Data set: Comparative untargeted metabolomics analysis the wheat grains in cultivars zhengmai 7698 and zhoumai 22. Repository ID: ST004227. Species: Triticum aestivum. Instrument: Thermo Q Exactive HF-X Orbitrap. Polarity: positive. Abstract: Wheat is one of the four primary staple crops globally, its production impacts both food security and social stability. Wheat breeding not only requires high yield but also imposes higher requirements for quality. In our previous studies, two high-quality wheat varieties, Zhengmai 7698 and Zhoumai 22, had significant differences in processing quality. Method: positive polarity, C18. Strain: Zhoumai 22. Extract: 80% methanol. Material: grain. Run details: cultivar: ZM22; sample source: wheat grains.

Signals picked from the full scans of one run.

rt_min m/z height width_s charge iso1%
5.84 259.0856 6.9e6 5 - -
5.84 191.1041 4.8e6 8 - -
5.84 243.0888 4.6e6 5 - -
5.84 161.0962 4.6e6 5 - -
5.84 201.0886 4.3e6 3 - -
5.84 265.0698 4.2e6 4 - -
5.85 320.1342 5.5e6 5 - -
5.85 391.2454 4.8e6 11 - -
5.86 235.1306 7.9e6 5 - -
5.86 109.1015 4.9e6 7 - -
5.86 175.0966 4.8e6 3 - -
5.86 649.3402 4.6e6 7 - -
5.87 195.0993 1.6e7 5 - -
5.87 249.1099 9.1e6 5 - -
5.87 167.1040 8.4e6 4 - -
5.87 417.2839 7.9e6 2 - -
5.87 695.2311 7.4e6 5 1 40
5.87 789.3525 5.3e6 14 - -
5.87 217.0811 4.1e6 3 - -
5.88 267.1568 7.2e6 28 - -
5.88 563.3403 6.2e6 8 - -
5.89 793.3828 9.7e6 9 1 39
5.89 251.1619 5.9e6 6 - -
5.89 287.1254 5.6e6 5 - -
5.89 279.1570 4.5e6 39 - -
5.90 397.1835 1.4e7 5 1 22
5.90 277.1412 5.3e6 26 - -
5.90 293.1360 4.7e6 15 - -
5.90 665.2205 4.4e6 6 1 37
5.91 411.2356 2.0e7 28 1 21
5.91 365.1937 1.2e7 19 - -
5.91 471.1629 1.2e7 5 1 23
5.91 238.1415 1.1e7 4 - -
5.91 197.1148 1.0e7 5 - -
5.91 215.1255 7.9e6 6 - -
5.91 195.0656 6.5e6 4 - -
5.91 199.0942 4.0e6 4 - -
5.91 345.1311 3.9e6 5 - -
5.92 653.3121 7.4e6 8 1 30
5.92 195.0870 5.9e6 10 - -
5.93 377.2799 2.8e7 6 1 25
5.93 301.1048 2.2e7 5 1 17
5.93 254.1728 1.3e7 4 1 15
5.93 125.0963 7.8e6 5 - -
5.93 707.3823 6.6e6 8 1 40
5.93 271.1694 5.0e6 5 - -
5.93 324.1512 4.7e6 8 2 39
5.93 326.1938 3.9e6 4 - -
5.94 223.0942 8.9e6 4 - -
5.95 443.2623 6.6e6 11 1 26
5.95 371.0472 4.8e6 4 - -
5.96 325.2738 1.8e7 7 1 23
5.96 305.2477 1.7e7 15 1 25
5.96 323.2582 1.3e7 10 1 24
5.96 331.1881 1.1e7 7 1 19
5.96 185.0575 7.9e6 4 - -
5.96 163.0756 6.8e6 5 - -
5.96 451.3050 5.3e6 9 - -
5.96 145.0648 4.0e6 4 - -
5.96 287.2371 4.0e6 28 - -
5.96 555.2778 4.0e6 27 - -
5.96 203.0528 3.8e6 39 - -
5.97 423.2354 1.3e7 21 1 21
5.97 467.2998 8.1e6 10 - -
5.97 733.3643 5.4e6 8 1 38
5.97 325.1991 4.0e6 29 - -
5.98 237.1099 1.2e7 4 1 11
5.98 331.2088 5.8e6 5 - -
5.98 224.1623 5.3e6 4 - -
5.98 237.1464 4.3e6 10 - -
5.98 795.3392 3.8e6 9 - -
5.99 303.2320 4.5e6 59 - -
6.00 689.3717 2.4e7 10 1 33
6.00 541.2984 2.0e7 22 1 30
6.00 281.1725 9.3e6 18 1 15
6.00 469.3161 4.4e6 11 - -
6.01 688.3597 8.9e6 10 - -
6.01 305.1725 7.5e6 6 - -
6.01 457.2677 6.3e6 6 1 25
6.02 347.2306 1.6e7 4 1 20
6.02 485.3107 4.0e6 15 - -
6.03 439.3145 2.0e7 5 1 24
6.03 417.3324 1.7e7 5 1 22
6.03 225.1098 1.0e7 5 - -
6.03 191.1042 8.8e6 4 - -
6.03 221.1150 6.6e6 6 2 23
6.03 231.1357 5.7e6 6 - -
6.03 461.1783 5.6e6 8 1 23
6.04 307.2632 1.5e7 27 1 22
6.04 369.2250 1.3e7 8 1 21
6.04 557.3314 1.2e7 5 - -
6.05 377.2300 1.5e7 11 1 19
6.05 637.3171 9.7e6 5 1 30
6.05 635.3016 6.5e6 5 1 30
6.05 313.1621 5.7e6 4 - -
6.06 687.3563 2.4e7 9 - -
6.06 331.1153 1.8e7 4 1 20
6.06 341.0998 5.1e6 5 - -
6.06 337.2372 4.8e6 38 - -
6.06 365.2305 4.6e6 25 - -
6.07 325.1048 1.6e7 4 1 20
6.07 289.2527 1.4e7 19 1 21
6.07 627.2987 7.0e6 20 1 35
6.07 393.1885 6.0e6 5 - -
6.07 369.1311 4.4e6 4 - -
6.07 477.2098 4.1e6 8 - -
6.08 291.2683 1.6e7 8 1 21
6.08 391.2090 4.5e6 36 - -
6.08 374.2304 4.3e6 5 - -
6.09 347.1465 1.6e7 5 1 20
6.09 421.2197 9.8e6 14 - -
6.09 350.2536 6.9e6 5 - -
6.09 315.1203 6.7e6 5 - -
6.09 510.2675 5.2e6 4 - -
6.09 396.2720 4.9e6 6 - -
6.09 459.2839 4.8e6 8 - -
6.09 267.1213 4.2e6 5 - -
6.10 363.1777 2.6e7 5 1 20
6.10 757.3616 2.0e7 7 1 39
6.10 499.3049 4.2e6 9 - -
6.11 429.2171 2.7e7 4 1 32
6.11 252.1571 2.3e7 5 1 14
6.11 195.0993 1.2e7 4 - -
6.11 352.2459 9.6e6 6 1 21
6.11 212.1646 4.1e6 4 - -
6.12 442.3680 7.8e6 6 1 33
6.12 351.1779 5.9e6 6 - -
6.12 231.0629 4.7e6 4 - -
6.12 523.2878 4.1e6 10 1 28
6.13 349.1986 3.0e7 12 1 20
6.13 381.3111 1.7e7 5 1 26
6.13 236.0717 1.5e7 4 1 10
6.13 396.2440 9.9e6 21 - -
6.13 403.2931 9.0e6 4 1 23
6.13 358.2277 8.6e6 4 1 28
6.14 268.1884 3.0e7 5 1 13
6.14 347.1829 2.0e7 15 1 20
6.14 237.1098 9.1e6 6 - -
6.14 214.0897 5.1e6 4 - -
6.14 214.1803 4.6e6 5 - -
6.15 339.1204 2.0e7 4 1 21
6.15 439.1000 4.3e6 5 - -
6.16 671.3611 1.2e7 8 1 35
6.16 419.2041 6.2e6 5 - -
6.17 181.1224 2.8e7 4 1 12
6.17 415.2559 2.6e7 4 1 22
6.17 223.1305 1.0e7 7 1 11
6.17 421.3040 7.7e6 8 1 26
6.18 246.2429 1.3e7 4 1 17
6.18 264.2323 8.6e6 4 1 21
6.18 389.2513 6.7e6 5 1 21
6.18 151.0754 5.7e6 5 - -
6.18 238.1778 5.1e6 4 - -
6.18 290.2690 3.8e6 4 - -
6.19 399.2616 2.2e7 4 1 23
6.19 399.3218 5.9e6 15 1 24
6.20 235.1306 1.2e7 5 - -
6.20 525.1005 7.2e6 5 1 31
6.20 439.3283 4.7e6 4 - -
6.20 257.1124 4.6e6 4 - -
6.20 195.1383 4.5e6 5 - -
6.21 405.2248 2.0e7 12 1 24
6.21 372.2435 1.2e7 5 1 32
6.21 403.2092 9.9e6 9 - -
6.22 401.3373 2.1e7 5 1 26
6.22 209.1149 1.3e7 4 - -
6.22 177.0885 9.5e6 4 - -
6.22 155.1067 4.7e6 5 - -
6.22 373.1967 7.3e6 12 1 22
6.22 367.1794 5.0e6 7 - -
6.22 461.2993 4.5e6 8 1 28
6.23 239.1254 2.5e7 5 1 12
6.23 369.2248 1.1e7 5 1 22
6.23 339.2528 5.0e6 33 - -
6.23 558.2478 4.5e6 4 1 30
6.23 526.2218 4.0e6 4 - -
6.24 270.1464 9.4e6 4 - -
6.24 321.1673 5.1e6 9 - -
6.24 419.2392 3.9e6 7 - -
6.25 183.1355 5.0e6 4 - -
6.26 437.2158 1.4e7 4 1 24
6.26 539.2825 5.5e6 16 - -
6.26 117.0912 4.1e6 8 - -
6.27 399.2724 2.5e7 8 - -
6.27 425.2509 2.5e7 18 1 26
6.27 325.2737 2.3e7 5 1 22
6.27 445.2470 6.7e6 5 1 27
6.28 255.1567 8.5e6 5 - -
6.28 416.2598 4.0e6 5 - -
6.29 323.2580 1.8e7 8 1 21
6.29 279.2319 7.9e6 5 1 22
6.29 371.2102 5.0e6 5 - -
6.29 549.3016 4.7e6 9 - -
6.29 297.2425 4.6e6 5 - -
6.30 341.2685 5.6e6 8 1 23
6.30 397.2349 4.1e6 6 - -
6.31 359.2692 1.5e7 13 1 24
6.31 163.0390 9.8e6 4 - -
6.31 166.1203 9.4e6 4 - -
6.31 305.1724 9.3e6 6 1 20
6.31 526.3068 9.2e6 12 - -
6.31 181.0496 5.7e6 5 - -
6.32 399.2613 2.5e7 4 1 24
6.32 409.2195 1.9e7 5 1 21
6.32 348.2143 1.3e7 9 1 21
6.32 226.1802 8.7e6 4 - -
6.32 233.1513 7.3e6 5 - -
6.32 244.1908 4.3e6 6 - -
6.32 288.1546 4.2e6 4 - -
6.33 251.1254 2.3e7 5 1 13
6.33 385.2935 4.9e6 4 - -
6.33 211.1304 4.8e6 8 - -
6.33 225.1461 4.5e6 5 - -
6.33 243.0969 4.1e6 4 - -
6.34 417.3321 2.5e7 5 1 26
6.34 267.0968 2.3e7 4 1 17
6.34 250.1778 1.9e7 4 1 14
6.34 181.1224 1.5e7 4 1 14
6.34 345.1672 1.1e7 4 1 19
6.34 293.1059 1.0e7 4 - -
6.34 335.1828 5.1e6 8 - -
6.34 547.2857 5.0e6 8 1 28
6.34 325.1322 4.9e6 5 - -
6.34 199.1331 4.8e6 3 - -
6.34 485.3098 3.9e6 8 - -
6.34 341.1357 3.8e6 3 - -
6.35 375.2121 1.6e7 9 - -
6.35 307.0853 6.9e6 4 - -
6.35 295.2267 6.8e6 8 - -
6.35 467.2998 4.7e6 12 - -
6.35 227.1642 4.0e6 8 - -
6.35 334.2072 3.9e6 5 - -
6.36 228.1959 8.3e6 4 - -
6.37 105.0700 1.6e7 2 - -
6.37 369.1945 8.1e6 8 1 26
6.37 447.2932 6.5e6 5 - -
6.37 326.2323 3.8e6 8 - -
6.38 329.1722 2.5e7 8 1 21
6.38 121.0649 2.2e7 2 1 13
6.38 301.0753 1.2e7 6 1 24
6.38 787.4511 9.0e6 5 1 52
6.38 754.5472 8.0e6 3 1 46
6.38 213.1461 7.6e6 4 - -
6.38 466.2291 7.4e6 5 - -
6.38 223.6200 6.8e6 5 - -
6.38 273.1848 6.6e6 7 - -
6.38 460.2119 5.6e6 4 - -
6.38 382.2112 4.2e6 3 - -
6.38 313.1772 3.9e6 8 - -
6.39 291.1952 2.2e7 6 1 24
6.39 414.2150 1.9e7 5 1 17
6.39 408.2854 1.9e7 5 1 34
6.39 765.4679 1.5e7 4 1 44
6.39 279.0933 1.3e7 5 1 23
6.39 289.1796 8.4e6 7 - -
6.39 344.2583 6.5e6 5 1 35
6.39 739.4018 5.2e6 4 - -
6.39 400.6929 4.6e6 3 2 40
6.39 222.0726 4.1e6 5 - -
6.40 406.1536 2.6e7 4 2 46
6.40 477.1493 1.3e7 5 1 37
6.40 369.1695 8.0e6 5 1 31
6.40 493.1144 7.5e6 5 1 31
6.40 489.2266 7.2e6 3 - -
6.40 119.0492 6.9e6 4 - -
6.40 599.2399 6.0e6 3 2 62
6.41 790.3789 1.7e7 5 1 38
6.41 229.0803 1.5e7 5 2 18
6.41 455.1548 1.2e7 5 1 29
6.41 238.0855 1.1e7 4 2 29
6.41 811.3083 1.1e7 6 1 41
6.41 410.1523 8.1e6 2 - -
6.41 213.0673 7.0e6 5 - -
6.41 221.6250 5.7e6 5 - -
6.41 106.0735 5.4e6 5 - -
6.41 109.0650 4.7e6 5 - -
6.41 487.1052 4.1e6 5 - -
6.42 451.2298 9.4e6 5 - -
6.42 611.3034 8.1e6 6 1 38
6.42 281.1018 5.9e6 5 - -
6.42 195.1017 5.7e6 4 - -
6.43 275.0888 9.1e6 4 - -
6.44 311.2191 2.1e7 5 1 18
6.44 409.1014 1.0e7 5 - -
6.44 291.2681 9.5e6 5 1 15
6.44 432.2377 8.5e6 9 - -
6.44 435.2837 6.2e6 5 1 34
6.44 409.2121 5.5e6 5 - -
6.44 403.2439 4.2e6 17 - -
6.46 613.3191 2.5e7 6 1 31
6.47 450.2903 2.7e7 4 1 33
6.47 321.2424 1.4e7 9 1 24
6.47 511.3239 9.2e6 7 1 31
6.47 380.2489 7.2e6 21 - -
6.47 410.3413 4.3e6 4 - -
6.47 381.3115 3.8e6 5 - -
6.48 263.1254 1.9e7 4 1 12
6.48 180.1359 1.9e7 4 - -
6.48 509.3082 1.7e7 10 1 29
6.48 365.3161 1.0e7 4 1 29
6.48 232.1309 9.7e6 4 - -
6.48 253.1410 8.2e6 5 - -
6.48 383.3268 6.9e6 5 1 24
6.48 421.3035 4.6e6 5 - -
6.48 210.1490 3.9e6 4 - -
6.49 242.2115 1.1e7 4 - -
6.49 405.3088 7.3e6 5 1 30
6.49 759.3773 4.7e6 5 1 32
6.50 363.2505 1.7e7 15 1 25
6.50 615.3347 1.2e7 6 1 30
6.50 509.2762 5.6e6 5 1 33
6.51 687.3554 4.4e6 5 - -
6.52 446.3628 7.2e6 5 1 32
6.52 223.0637 5.6e6 17 - -
6.52 329.0051 5.2e6 5 - -
6.53 348.9899 2.8e7 5 1 10
6.53 179.1067 1.9e7 4 1 10
6.53 221.1512 1.9e7 4 1 12
6.53 417.2728 1.7e7 5 1 28
6.53 352.9840 8.6e6 5 - -
6.53 213.1461 7.1e6 5 - -
6.53 428.3523 5.1e6 13 1 30
6.53 327.0081 5.0e6 5 - -
6.53 322.1059 4.0e6 5 - -
6.54 263.0562 2.5e7 13 - -
6.55 407.2403 2.9e7 10 1 23
6.55 412.3563 2.4e7 4 1 31
6.55 393.2245 1.1e7 10 1 20
6.55 247.1305 9.9e6 9 1 16
6.55 787.4503 8.4e6 3 1 51
6.55 225.1486 4.7e6 4 - -
6.56 527.3188 1.7e7 6 1 31
6.56 375.3217 1.2e7 4 1 20
6.56 309.2050 1.0e7 13 1 21
6.56 458.3628 9.3e6 8 1 32
6.56 344.2584 9.0e6 4 1 24
6.56 389.2774 5.6e6 8 1 25
6.56 779.5669 4.4e6 3 - -
6.56 205.1200 1.9e7 3 1 13
6.56 183.1381 1.2e7 4 - -
6.56 414.3738 4.1e6 4 - -
6.56 505.3342 3.9e6 6 - -
6.57 261.1462 1.1e7 5 1 18
6.57 440.3521 7.3e6 11 1 30
6.57 359.3266 6.4e6 4 - -
6.57 438.1968 5.9e6 5 - -
6.57 239.1254 4.0e6 5 - -
6.58 419.2880 2.1e7 4 1 25
6.59 529.3342 6.5e6 5 1 39
6.60 363.3005 2.5e7 4 1 24
6.60 334.2350 1.8e7 19 1 21
6.60 257.1148 1.4e7 4 1 15
6.60 277.0718 1.0e7 22 - -
6.60 355.1499 6.7e6 5 1 18
6.60 235.1321 4.0e6 5 - -
6.60 410.3415 3.9e6 5 1 35
6.61 311.1852 1.0e7 4 1 16
6.61 279.2319 4.7e6 5 - -
6.61 441.3298 4.4e6 5 1 34
6.61 292.1882 4.4e6 5 - -
6.62 337.2349 2.3e7 5 1 20
6.62 180.1359 8.3e6 4 - -
6.62 423.1777 5.2e6 9 - -
6.62 419.3477 4.1e6 5 - -
6.63 183.0805 2.9e7 4 1 14
6.63 249.1097 1.4e7 4 1 13
6.63 384.3082 1.2e7 4 1 20
6.63 406.3525 1.1e7 5 1 26
6.63 237.1123 7.3e6 5 - -
6.63 149.0232 6.4e6 5 - -
6.64 349.1983 2.7e7 5 1 18
6.64 293.2108 2.1e7 5 1 19
6.64 256.2634 1.8e7 5 1 19
6.64 355.1855 1.5e7 6 1 19
6.64 275.2005 1.3e7 7 1 21
6.64 255.0650 4.9e6 5 - -
6.64 381.1947 4.6e6 5 - -
6.64 181.0496 3.8e6 5 - -
6.65 317.1723 1.5e7 5 1 18
6.65 277.1792 7.4e6 5 - -
6.65 299.1615 6.4e6 4 - -
6.65 228.2687 4.0e6 5 - -
6.66 263.1254 8.4e6 4 - -
6.66 308.2195 6.6e6 5 - -
6.66 334.2950 5.1e6 5 - -
6.66 174.1278 4.1e6 5 - -
6.67 277.2161 1.4e7 5 1 17
6.67 350.2298 1.4e7 4 1 19
6.67 357.2014 9.7e6 4 1 20
6.67 332.2195 8.4e6 13 - -
6.67 295.2266 6.6e6 5 - -
6.67 211.1304 5.3e6 4 - -
6.67 272.2585 4.5e6 4 - -
6.67 276.1934 4.0e6 4 - -
6.68 237.1460 9.9e6 5 - -
6.68 249.1825 6.5e6 4 - -
6.68 349.2349 4.2e6 16 - -
6.69 290.2688 2.6e7 4 1 16
6.69 291.1953 1.9e7 5 1 22
6.69 460.3782 1.4e7 4 1 33
